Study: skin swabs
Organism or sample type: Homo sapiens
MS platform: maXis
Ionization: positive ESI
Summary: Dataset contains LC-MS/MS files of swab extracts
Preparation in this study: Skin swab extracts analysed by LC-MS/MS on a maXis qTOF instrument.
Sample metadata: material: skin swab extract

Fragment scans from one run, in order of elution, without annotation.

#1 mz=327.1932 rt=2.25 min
m/z;Intensity
89.0597;26
133.0865;100
177.1127;38
177.1469;7
199.0961;8
221.1406;9
227.1553;7
228.1358;7
232.1450;11
239.1548;11
279.0949;9
283.1714;8
284.1848;7
303.2794;8

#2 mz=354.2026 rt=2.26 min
m/z;Intensity
103.0362;22
114.0612;18
116.0738;21
124.1137;19
160.0972;69
176.1280;22
204.1205;100
211.1348;21
220.1703;19
248.1502;32
279.1003;20
292.1774;21
326.2174;25
336.1981;43

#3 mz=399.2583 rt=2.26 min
m/z;Intensity
117.0700;8
175.0717;7
195.1194;8
204.1157;15
220.1564;14
227.1376;9
292.1700;14
337.2131;8
354.2089;100
355.2255;10
380.2299;9
384.1165;8
385.2412;8
397.2509;9

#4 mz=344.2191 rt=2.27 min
m/z;Intensity
89.0598;5
133.0851;16
177.1108;8
221.1416;4
327.2022;100
328.2050;14

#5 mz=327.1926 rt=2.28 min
m/z;Intensity
89.0583;88
130.0848;14
133.0872;100
153.0922;17
156.0999;14
177.1154;32
195.1166;13
214.0713;17
219.1196;18
240.1254;13
243.1696;16
265.1578;13
309.1475;15
309.2051;17

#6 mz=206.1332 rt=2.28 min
m/z;Intensity
76.0721;26
102.0547;24
103.0763;22
170.1230;29
188.1290;100

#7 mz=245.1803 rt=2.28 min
m/z;Intensity
86.0968;100
132.0990;23
164.1131;14
184.1021;14
197.1396;17
227.1692;5
228.1730;14
232.0902;22

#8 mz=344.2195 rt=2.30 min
m/z;Intensity
89.0580;5
133.0852;17
177.1112;10
214.1184;5
221.1388;6
246.1442;4
327.2008;100
328.2073;18
329.2072;3

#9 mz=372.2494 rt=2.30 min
m/z;Intensity
89.0590;5
103.0381;4
128.0741;5
133.0863;9
156.0767;4
177.1136;7
178.1157;8
205.1234;5
221.1347;6
239.1535;4
327.2014;100
328.2052;25
352.2582;5
354.2141;22

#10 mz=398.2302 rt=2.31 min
m/z;Intensity
89.0572;15
130.0486;14
160.0944;28
176.1248;16
204.1216;18
260.0708;14
279.0875;18
292.1763;24
312.1697;17
352.1919;20
354.2130;41
364.1950;21
384.2225;16
398.2343;100

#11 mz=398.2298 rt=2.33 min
m/z;Intensity
158.0928;41
197.1265;27
204.1218;93
248.1544;54
263.1375;39
292.1764;53
294.1942;37
295.1931;37
308.2101;24
336.1818;28
341.1252;24
354.2084;60
380.2116;40
398.2297;100

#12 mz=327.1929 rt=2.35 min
m/z;Intensity
89.0589;29
97.0320;6
133.0858;100
134.0884;8
135.0702;7
136.0737;6
173.1291;7
177.1124;48
183.1156;7
183.2130;6
221.1508;6
239.1512;8
283.1741;9
308.1508;11

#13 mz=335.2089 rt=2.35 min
m/z;Intensity
75.0912;23
115.0794;4
120.0792;6
170.1181;10
187.1447;56
188.1286;60
189.1315;6
205.1552;100
206.1595;13
248.1193;5
299.1962;5
300.1905;6
317.2045;38
318.2041;11

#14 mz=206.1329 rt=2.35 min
m/z;Intensity
76.0733;24
89.0445;18
102.0507;7
103.0801;17
104.0737;26
142.1222;13
170.1181;55
171.1162;23
179.0332;19
188.1312;100

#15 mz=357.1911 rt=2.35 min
m/z;Intensity
89.0554;5
103.0375;44
133.0882;10
175.0973;5
177.1098;7
207.1195;5
227.1367;12
235.1114;4
253.1245;5
279.1467;4
323.1728;8
341.1780;100
342.1879;9
355.2164;5

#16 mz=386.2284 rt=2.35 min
m/z;Intensity
142.9473;12
168.1201;11
175.0933;18
191.0895;17
235.1204;10
239.1463;11
241.0649;8
295.1731;21
341.1817;100
342.1907;32
363.2146;10
368.2263;9
369.2217;12
384.2130;16

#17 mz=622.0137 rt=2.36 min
m/z;Intensity
83.0509;70
121.0664;100
131.0824;81
149.0981;81
153.0910;51
159.0788;69
169.0840;68
177.0937;60
183.1149;74
195.1046;68
203.1032;51
237.1518;55
307.1924;82
620.3126;53

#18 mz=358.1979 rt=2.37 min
m/z;Intensity
89.0593;4
103.0373;9
133.0850;14
147.0631;5
177.1095;5
191.0904;7
207.1215;4
235.1187;6
253.1283;4
295.1746;9
323.1678;6
341.1786;100
342.1855;22
343.1865;6

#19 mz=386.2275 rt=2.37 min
m/z;Intensity
86.0475;6
103.0389;7
150.1233;6
167.0907;8
201.1230;11
240.1232;8
279.1530;8
298.1661;7
325.1795;8
341.1796;100
342.1895;11
343.1850;6
368.2263;7
384.1521;8

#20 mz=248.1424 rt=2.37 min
m/z;Intensity
95.0510;4
102.0538;7
170.1156;4
188.1279;100
189.1285;11
206.1389;8

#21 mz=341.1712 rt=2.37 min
m/z;Intensity
103.0391;100
120.0721;23
177.1112;30
183.1450;23
184.1358;29
191.0949;17
195.0514;18
196.0801;21
239.1574;25
279.1405;17
283.0563;21
295.1646;25
297.1932;22
339.1939;27

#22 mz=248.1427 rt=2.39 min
m/z;Intensity
170.1184;6
188.1270;100
189.1307;9
206.1400;3
230.1367;6

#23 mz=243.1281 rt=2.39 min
m/z;Intensity
84.0425;18
86.0857;9
86.1183;11
130.0600;11
132.1035;69
169.1451;10
183.0999;7
183.1734;10
197.1273;100
198.1252;12
225.1237;4

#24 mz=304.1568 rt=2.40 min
m/z;Intensity
121.0703;28
137.0574;38
159.0940;80
176.0515;83
177.0647;28
187.0819;32
188.0709;91
205.0979;100
259.1526;30
268.9100;29
285.1426;28
287.0891;35
287.1364;94
302.1409;32

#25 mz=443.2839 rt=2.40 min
m/z;Intensity
103.0366;5
120.0830;8
160.1015;13
161.1080;8
204.1246;15
248.1459;14
249.1579;9
270.1396;5
292.1769;26
380.2255;11
381.2212;6
398.2389;100
399.2399;13
438.2501;6

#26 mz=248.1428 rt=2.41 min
m/z;Intensity
170.1194;4
188.1281;100
189.1306;12
230.1393;4

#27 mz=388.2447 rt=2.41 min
m/z;Intensity
89.0591;8
133.0848;14
177.1120;10
371.2272;100
372.2304;18

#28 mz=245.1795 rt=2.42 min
m/z;Intensity
86.0943;100
87.0973;14
121.0999;8
132.1025;24
132.1483;11
133.1070;24
165.0895;14
197.1261;10
198.1325;8
209.1526;10
211.1287;9
226.1155;12
228.0796;10
229.0695;10

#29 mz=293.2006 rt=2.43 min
m/z;Intensity
86.0595;8
118.0840;6
170.1131;9
183.0853;6
188.1300;61
189.1310;8
212.1277;7
230.1418;11
248.1476;100
248.1922;11
249.1494;6
256.2519;8
257.1509;6
291.1344;6

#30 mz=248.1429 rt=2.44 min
m/z;Intensity
118.0862;6
170.1185;6
188.0579;3
188.1278;100
189.1323;14
206.1378;5
230.1394;7

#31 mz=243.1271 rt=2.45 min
m/z;Intensity
91.0646;26
114.0905;24
132.1024;100
150.0887;23
156.0796;18
173.9602;25
185.1171;24
189.0926;25
197.1310;65
201.1904;22
203.1462;47
218.0847;26
224.1296;53
224.1709;20

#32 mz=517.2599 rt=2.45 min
m/z;Intensity
108.0884;29
173.1263;30
219.1223;30
253.0976;35
265.1762;37
270.1326;100
275.1055;30
460.0241;45
473.1579;31
497.1087;39
503.3002;35
509.4830;34
515.3162;33
517.2568;38

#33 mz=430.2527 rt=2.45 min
m/z;Intensity
84.0786;19
103.0505;18
129.1002;18
174.1119;24
219.1238;16
228.1207;27
245.1169;16
306.1936;15
350.2195;30
385.2090;39
386.1665;15
394.2499;26
412.2583;100
413.3094;13

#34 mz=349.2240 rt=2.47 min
m/z;Intensity
89.0605;45
166.0800;31
169.0850;31
197.1355;35
213.1218;32
214.0898;38
219.1793;43
225.1157;6
253.1195;37
296.0356;19
303.1411;100
304.1436;18
330.2874;32
349.2282;61

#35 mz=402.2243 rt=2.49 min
m/z;Intensity
89.0574;4
96.0843;4
103.0379;17
133.0849;13
147.0648;10
177.1167;7
191.0872;6
228.1249;5
339.1987;4
341.1784;7
342.6669;5
385.2069;100
386.2098;13
399.7069;4

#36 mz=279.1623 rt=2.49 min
m/z;Intensity
91.0555;9
99.0475;6
120.0803;100
121.0787;13
132.1008;14
137.0925;5
207.1157;5
218.1124;8
219.1392;4
233.1609;24
244.1252;6
252.1487;5
257.7988;4

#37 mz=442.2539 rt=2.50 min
m/z;Intensity
133.0843;12
160.0990;26
176.1320;12
204.1221;39
248.1501;23
292.1714;35
325.9679;12
336.2023;17
380.2339;13
398.2407;100
406.2151;12
415.2773;12
423.2285;13
426.2425;13

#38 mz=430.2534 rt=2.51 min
m/z;Intensity
103.0389;27
104.0426;13
119.0692;13
134.0945;16
207.1180;13
228.1215;51
229.1187;21
279.1645;13
323.1693;15
350.2199;15
385.2062;100
386.2136;19
411.2561;13
412.2549;40

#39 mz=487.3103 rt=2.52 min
m/z;Intensity
86.0622;3
116.0699;6
160.0965;7
204.1240;25
248.1505;18
278.1537;3
292.1743;8
336.2025;13
414.2628;5
424.2619;9
425.2523;4
442.2638;100
443.2717;11
472.2785;4

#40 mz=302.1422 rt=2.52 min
m/z;Intensity
132.0869;16
132.1003;16
157.1036;20
159.0939;70
171.0526;17
181.1291;16
187.0977;16
220.1347;19
240.1594;17
285.1217;100
286.1390;18
286.2314;16
289.7932;16
302.1452;81

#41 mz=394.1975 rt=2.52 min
m/z;Intensity
106.0496;100
120.0809;66
129.1025;100
134.0452;49
140.0598;52
183.1126;45
205.1153;68
230.0841;54
232.1069;48
270.1645;54
315.1668;51
328.7006;57
351.1990;55
359.2119;49

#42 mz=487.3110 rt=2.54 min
m/z;Intensity
102.0546;14
169.0599;14
204.1226;24
234.1327;17
248.1490;52
249.1563;15
336.1975;18
424.2569;14
442.2624;100
443.2625;25
472.2735;61
473.2800;17
482.0298;12
485.6965;13

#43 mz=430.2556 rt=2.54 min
m/z;Intensity
86.0647;5
86.0994;5
89.0615;13
129.1026;8
133.0836;18
223.0930;5
228.1187;23
323.1480;5
371.2259;7
412.1230;5
412.2516;17
413.2204;7
415.2553;100
415.3969;6

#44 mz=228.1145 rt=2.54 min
m/z;Intensity
99.9873;62
110.0738;64
138.9720;63
157.0174;51
157.0748;63
159.0168;76
167.1047;56
169.1927;47
187.0263;44
193.1183;48
205.0937;100
209.1175;48
210.0107;34
211.0909;40

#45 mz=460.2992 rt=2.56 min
m/z;Intensity
89.0615;6
133.0853;14
148.0591;3
177.1096;11
221.1402;4
292.1784;3
345.2505;3
415.2537;100
416.2555;18
417.2519;5
442.2620;5
443.2675;6

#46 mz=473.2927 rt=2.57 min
m/z;Intensity
174.1102;25
199.1088;10
218.1385;14
262.1672;23
265.1956;10
306.1917;16
350.2189;14
394.2389;12
429.2304;34
436.2449;10
438.2685;11
456.2820;100
463.7393;10
468.6581;11

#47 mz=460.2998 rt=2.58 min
m/z;Intensity
89.0571;4
133.0871;23
177.1162;5
221.1379;9
228.1196;7
254.1384;6
282.1853;4
328.1998;5
397.2109;6
415.2548;100
416.2566;20
442.2622;31
443.2647;10
458.2738;4

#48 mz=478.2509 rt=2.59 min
m/z;Intensity
120.0824;75
129.1014;83
173.0749;100
251.0232;75
254.1127;68
293.0818;76
341.0528;65
347.1106;83
350.2250;69
460.2206;89
473.5671;65
475.2984;89
476.2847;75
476.4378;63

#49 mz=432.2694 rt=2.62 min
m/z;Intensity
89.0588;7
133.0862;17
177.1121;11
228.1224;17
415.2534;100
416.2566;18
417.2592;5
430.2379;7

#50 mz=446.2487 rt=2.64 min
m/z;Intensity
103.0388;22
131.0708;6
133.0676;7
133.0860;25
147.0650;21
175.0970;8
177.1174;6
191.0928;9
195.1243;6
221.1412;9
228.1259;5
235.1205;8
429.2309;100
430.2390;35

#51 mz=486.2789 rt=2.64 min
m/z;Intensity
118.0749;29
160.1008;33
204.1303;35
213.0816;29
219.1232;38
248.1527;100
283.1424;46
292.1825;73
332.0297;29
336.2006;36
380.2252;37
411.2624;36
443.2539;33
458.3009;34

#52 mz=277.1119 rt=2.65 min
m/z;Intensity
84.0423;18
120.0829;100
123.1160;15
150.1308;10
153.0719;16
165.0440;13
166.0865;16
204.1265;16
223.1666;11
231.1119;65
232.1077;13
233.1642;10
260.1084;20

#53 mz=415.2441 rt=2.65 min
m/z;Intensity
175.0981;39
177.1093;100
184.0966;33
187.1450;38
245.1289;38
246.1262;32
252.1386;37
254.0688;30
265.0840;32
282.1786;51
298.1683;37
372.2355;33
398.1734;32
409.2259;49

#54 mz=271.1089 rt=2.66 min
m/z;Intensity
120.0803;100
163.0692;25
167.0951;93
211.9946;99
217.0800;88
227.1309;81
247.0288;59
248.0318;55
252.1924;56

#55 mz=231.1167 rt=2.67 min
m/z;Intensity
96.9611;10
103.0499;14
111.0790;3
157.0842;29
169.0859;9
184.1068;15
186.1182;11
212.1210;9
213.1105;14
213.1486;10
231.1205;100

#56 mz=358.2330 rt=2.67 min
m/z;Intensity
103.0715;19
136.0746;37
180.0701;22
201.1225;100
229.1209;64
229.1797;21
239.1234;18
273.1034;19
306.6910;21
311.2074;31
341.2155;22
347.7717;27
351.1711;17
356.2006;42

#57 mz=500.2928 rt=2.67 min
m/z;Intensity
174.1158;36
214.1151;20
218.1385;37
262.1617;51
306.1914;100
307.1911;20
350.2169;77
394.2433;31
438.2738;34
459.2871;44
486.2814;23
492.0617;21
498.2312;30
498.2610;23

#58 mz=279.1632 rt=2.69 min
m/z;Intensity
86.0961;100
87.0999;22
103.0697;22
107.0845;18
120.0813;94
121.0902;14
163.1183;20
166.0889;45
171.1286;37
185.1371;27
217.0913;20
232.1482;15
244.1140;16
277.2248;14

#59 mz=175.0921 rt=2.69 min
m/z;Intensity
84.0890;6
111.0794;28
129.0873;7
130.0873;5
157.0856;100
158.0986;9
175.0949;62

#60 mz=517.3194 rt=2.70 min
m/z;Intensity
84.0445;7
174.1145;10
175.0988;8
218.1420;18
221.1198;7
262.1645;56
306.1911;30
350.2154;57
394.2425;20
459.2957;6
473.2581;9
482.2969;7
500.3054;100
501.3131;37

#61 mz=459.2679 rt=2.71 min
m/z;Intensity
89.0581;51
131.0691;6
133.0654;5
133.0863;100
175.0947;6
177.1130;86
221.1392;30
222.1412;9
265.1659;17
283.1778;5
309.1917;6
327.2064;8
371.2236;16
415.2581;8

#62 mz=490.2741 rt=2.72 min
m/z;Intensity
89.0621;9
103.0385;23
121.0889;6
131.0718;6
133.0864;15
159.0884;5
175.0951;8
177.1099;7
231.0982;5
251.1485;6
309.1572;5
473.2608;100
474.2624;16
488.2885;8

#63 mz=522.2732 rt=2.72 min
m/z;Intensity
132.0823;64
133.0874;57
165.0689;63
167.0817;78
253.0388;67
265.1342;75
291.1129;68
336.0947;58
372.2354;57
461.2315;63
494.1301;86
503.2560;59
519.3290;100
520.3346;96

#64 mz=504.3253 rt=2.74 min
m/z;Intensity
103.0393;90
133.0846;67
201.1204;40
320.1207;41
370.1833;44
371.2112;46
441.1939;48
450.1592;40
459.2809;96
460.2734;51
486.2809;100
487.2384;54
487.2823;45
501.3235;49

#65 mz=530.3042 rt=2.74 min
m/z;Intensity
127.0543;36
204.1309;45
214.1255;30
248.1473;33
292.1719;100
308.2153;50
328.2100;31
336.2020;86
352.1013;30
360.0981;32
372.1722;30
380.2437;51
502.3220;30
519.3578;43

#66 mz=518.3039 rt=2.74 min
m/z;Intensity
86.0610;58
103.0346;34
177.1113;73
211.1465;41
228.1284;41
229.1631;38
321.1085;37
352.1996;47
353.2036;46
378.1691;38
473.2614;86
481.5844;51
500.2980;100
515.7576;35

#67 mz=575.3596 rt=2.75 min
m/z;Intensity
228.1438;26
243.1368;30
264.1777;28
275.0198;29
278.1576;54
292.1760;53
336.2057;51
361.0699;28
381.2370;29
502.3297;27
530.3130;59
531.3150;31
560.3230;100
573.3264;28

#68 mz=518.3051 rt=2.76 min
m/z;Intensity
133.0869;29
181.0295;9
188.1267;9
221.1404;10
249.1086;9
290.1686;10
353.2070;9
473.2589;9
479.7217;12
480.7683;9
500.2981;12
503.3083;100
504.3130;13
510.7715;9

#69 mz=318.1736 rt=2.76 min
m/z;Intensity
86.0956;43
125.0708;15
132.0804;34
132.1273;17
159.0914;72
171.1209;15
188.0740;28
205.0990;58
245.1439;18
270.1193;15
273.1552;39
286.0446;22
297.1366;25
301.1565;100

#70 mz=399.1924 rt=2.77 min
m/z;Intensity
84.0778;30
116.0701;28
153.0615;23
177.1113;33
213.1436;24
284.1329;35
292.2048;27
301.3649;24
304.9480;23
329.1805;28
351.1988;30
380.2405;24
385.2520;100
399.1961;34

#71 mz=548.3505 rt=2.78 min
m/z;Intensity
89.0587;10
133.0858;28
177.1099;23
178.1121;11
221.1416;10
264.1661;9
350.2158;9
351.2169;9
503.3080;100
504.3085;29
527.2709;9
530.3135;32
531.3225;10
545.3307;12

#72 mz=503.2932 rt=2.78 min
m/z;Intensity
89.0602;36
106.0508;5
131.0669;7
133.0858;100
134.0873;5
175.0941;5
177.1128;69
178.1192;6
221.1374;17
222.1399;6
265.1635;13
309.1926;7
459.2829;11
487.2315;7

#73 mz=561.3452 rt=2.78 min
m/z;Intensity
102.0529;8
174.1088;8
218.1386;16
262.1632;43
306.1879;43
350.2182;45
351.2157;9
394.2458;28
395.2433;9
438.2683;18
482.2928;8
544.3317;100
545.3427;23
546.3382;14

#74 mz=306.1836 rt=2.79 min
m/z;Intensity
132.0994;66
151.0696;84
151.1000;74
158.1194;82
188.1258;99
189.1069;60
217.1872;50
230.0693;74
256.1550;54
259.1058;47
288.2237;57
290.2150;72
292.1738;100
304.1958;60

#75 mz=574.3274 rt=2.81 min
m/z;Intensity
204.1170;19
220.1512;16
248.1473;43
249.1510;16
292.1722;59
293.1763;23
308.6988;14
336.2005;100
337.2127;15
380.2283;99
424.2521;35
425.2591;15
530.3195;29
546.3523;22

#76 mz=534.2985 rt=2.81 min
m/z;Intensity
89.0624;11
103.0391;29
133.0877;18
175.0964;15
197.1575;10
207.1252;15
208.1205;12
217.0356;10
249.1149;10
288.1591;20
413.8911;11
517.2851;100
518.2989;16
532.3579;10

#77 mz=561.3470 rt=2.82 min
m/z;Intensity
133.0819;52
159.0879;28
229.1220;33
306.1921;47
309.1313;29
328.6992;31
350.2145;64
394.2388;29
438.2776;44
445.9862;28
449.1617;26
517.2847;100
544.3295;74
558.2937;28

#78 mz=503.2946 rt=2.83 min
m/z;Intensity
86.0931;57
89.0576;80
129.1000;45
133.0861;94
134.0889;39
159.1227;41
173.1249;50
177.1117;100
178.0969;39
221.0944;39
225.1668;44
263.1175;38
294.1853;51
398.2488;38

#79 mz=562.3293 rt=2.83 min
m/z;Intensity
81.0317;42
103.0414;99
119.0701;53
133.0812;44
289.0219;47
314.1926;41
350.2103;42
503.2023;42
517.2797;100
518.2899;49
530.7800;45
559.2630;59
559.3293;45
560.6713;65

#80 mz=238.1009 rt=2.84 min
m/z;Intensity
120.0818;59
121.0837;6
133.0859;3
166.0853;19
169.0208;3
192.1019;100
193.1032;13
194.1062;7
197.0463;3
220.1030;14
223.1129;4

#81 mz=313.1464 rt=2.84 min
m/z;Intensity
120.0809;100
129.0695;66
197.0002;63
203.1090;63
210.1691;93
211.1402;74
216.1093;82
231.0594;88
231.1384;74
239.1657;66
295.1657;85
295.1900;76
296.1328;73
311.1772;85

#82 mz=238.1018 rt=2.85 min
m/z;Intensity
120.0806;57
121.0841;6
141.0954;3
166.0885;21
192.1009;100
193.1052;13
220.0977;13
221.0968;4

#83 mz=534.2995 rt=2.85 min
m/z;Intensity
103.0431;21
223.1066;22
243.1399;26
279.1303;30
292.6803;22
295.1890;42
303.1422;21
515.3236;23
517.2836;100
518.2476;23
518.2848;25
530.0305;22
531.5297;29
532.3335;32

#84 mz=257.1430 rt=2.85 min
m/z;Intensity
101.0682;13
111.0801;100
111.1153;13
115.0840;12
129.0433;12
129.0662;29
130.0651;10
137.0983;9
179.1402;10
194.0570;10
211.1416;10
234.0492;7
239.1485;9
257.1454;16

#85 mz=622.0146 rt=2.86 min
m/z;Intensity
123.0835;53
136.0724;49
204.1237;59
228.1306;39
292.1815;39
381.2306;41
395.9601;41
455.9911;38
478.1679;39
558.0236;39
618.3665;66
619.2966;45
619.3697;100
620.3779;66

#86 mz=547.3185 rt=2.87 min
m/z;Intensity
89.0596;30
103.0401;6
131.0709;12
133.0858;100
177.1138;45
221.1383;25
265.1640;16
309.1925;12
327.1980;8
397.2465;12
459.2797;9
503.3080;13
504.3160;6
531.2705;5

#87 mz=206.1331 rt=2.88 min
m/z;Intensity
102.0558;100
170.1264;37
171.0421;40
188.1351;10
188.2034;39

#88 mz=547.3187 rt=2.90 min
m/z;Intensity
89.0593;21
131.0715;12
133.0856;100
177.1124;64
178.1136;11
221.1384;15
265.1686;14
283.1709;10
309.1978;17
441.2609;10
503.3086;19
529.3135;11
531.3083;27
545.7708;10

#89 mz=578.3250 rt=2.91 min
m/z;Intensity
89.0588;14
103.0393;73
121.0865;21
133.0849;39
163.0996;19
177.1125;62
191.0914;18
228.1329;12
235.1126;14
515.3130;13
531.3139;14
561.3081;100
562.3179;19
574.9551;17

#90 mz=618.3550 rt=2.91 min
m/z;Intensity
95.0495;58
205.1440;60
228.1150;64
235.1151;66
248.1496;65
292.1783;65
380.2230;87
459.2246;58
468.2779;77
486.2635;68
543.2538;66
591.3276;63
603.3341;100
604.3467;70

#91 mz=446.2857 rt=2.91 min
m/z;Intensity
133.0598;100
133.0840;91
177.1184;70
191.1229;66
206.1403;72
233.1344;64
240.0921;88
323.0972;66
359.0880;70
406.7674;67
430.2659;72
431.7129;75
444.3084;98
444.6958;80
